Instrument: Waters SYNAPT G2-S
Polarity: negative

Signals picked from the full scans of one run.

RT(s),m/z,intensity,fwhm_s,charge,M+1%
1110,533.264,2.5e2,26,-,-
1110,215.134,2.5e2,43,-,-
1110,442.285,2.2e2,20,-,-
1113,364.868,3.0e2,113,-,-
1113,459.307,2.6e2,53,-,-
1113,275.167,2.6e2,58,-,-
1113,171.111,2.5e2,58,-,-
1113,474.136,2.4e2,73,-,-
1113,382.225,2.2e2,29,-,-
1116,492.320,3.0e2,20,-,-
1116,383.131,3.0e2,79,-,-
1116,228.164,2.9e2,98,-,-
1116,265.109,2.8e2,18,-,-
1116,381.182,2.5e2,29,-,-
1116,445.128,2.1e2,40,-,-
1116,255.125,2.1e2,29,-,-
1116,493.127,2.1e2,20,-,-
1119,723.526,2.8e2,58,-,-
1119,479.134,2.8e2,52,-,-
1119,278.143,2.6e2,18,-,-
1119,92.940,2.6e2,70,-,-
1119,267.233,2.4e2,29,-,-
1119,321.238,2.2e2,34,-,-
1119,557.302,2.0e2,37,-,-
1122,471.139,2.8e2,55,-,-
1122,198.974,2.7e2,32,-,-
1122,170.841,2.4e2,38,-,-
1122,471.311,2.4e2,119,-,-
1122,432.847,2.4e2,78,-,-
1122,526.826,2.2e2,18,-,-
1122,179.044,1.9e2,26,-,-
1125,210.083,2.3e2,64,-,-
1125,166.042,2.3e2,40,-,-
1125,152.045,2.1e2,26,-,-
1128,612.278,2.9e2,41,-,-
1128,351.175,2.8e2,46,-,-
1128,298.128,2.8e2,66,-,-
1128,170.841,2.4e2,38,-,-
1128,469.262,2.4e2,35,-,-
1128,359.253,2.4e2,23,-,-
1128,835.550,2.3e2,52,-,-
1128,737.538,2.3e2,26,-,-
1128,295.132,2.2e2,41,-,-
1128,216.940,2.2e2,20,-,-
1128,257.177,2.1e2,29,-,-
1133,352.276,3.1e2,32,-,-
1133,474.265,2.4e2,49,-,-
1133,355.241,2.2e2,41,-,-
1133,354.195,2.1e2,41,-,-
1136,499.339,2.9e2,79,-,-
1136,244.988,2.7e2,26,-,-
1136,571.313,2.5e2,29,-,-
1136,135.905,2.1e2,35,-,-
1136,710.580,2.0e2,23,-,-
1139,299.145,2.4e2,41,-,-
1142,263.131,3.1e2,32,-,-
1142,161.012,2.8e2,29,-,-
1142,292.952,2.8e2,23,-,-
1142,336.223,2.5e2,38,-,-
1142,327.251,2.4e2,35,-,-
1142,397.149,2.0e2,26,-,-
1142,516.307,1.9e2,32,-,-
1145,379.162,2.5e2,29,-,-
1145,320.999,2.3e2,64,-,-
1145,236.933,2.3e2,52,-,-
1145,251.016,2.1e2,29,-,-
1145,951.592,1.8e2,58,-,-
1148,213.118,2.6e2,21,-,-
1148,323.103,2.6e2,15,-,-
1148,223.139,2.4e2,24,-,-
1148,345.128,2.3e2,116,-,-
1148,533.263,2.2e2,24,-,-
1148,390.867,2.2e2,23,-,-
1148,308.151,2.1e2,58,-,-
1151,241.111,2.8e2,47,-,-
1151,187.140,2.5e2,18,-,-
1151,301.163,2.4e2,61,-,-
1151,221.135,2.1e2,23,-,-
1154,594.805,2.9e2,90,-,-
1154,500.826,2.5e2,14,-,-
1154,444.871,2.2e2,26,-,-
1154,163.897,2.1e2,44,-,-
1154,636.785,2.0e2,17,-,-
1157,265.951,3.0e2,32,-,-
1157,376.892,2.7e2,119,-,-
1157,730.763,2.4e2,14,-,-
1162,327.120,2.5e2,23,-,-
1162,327.258,2.2e2,29,-,-
1162,131.002,1.7e2,20,-,-
1165,582.842,2.8e2,14,-,-
1165,352.909,1.9e2,18,-,-
1165,354.137,1.8e2,29,-,-
1168,249.978,2.3e2,20,-,-
1168,145.045,1.8e2,15,-,-
1171,129.051,2.5e2,18,-,-
1180,178.985,1.9e2,21,-,-
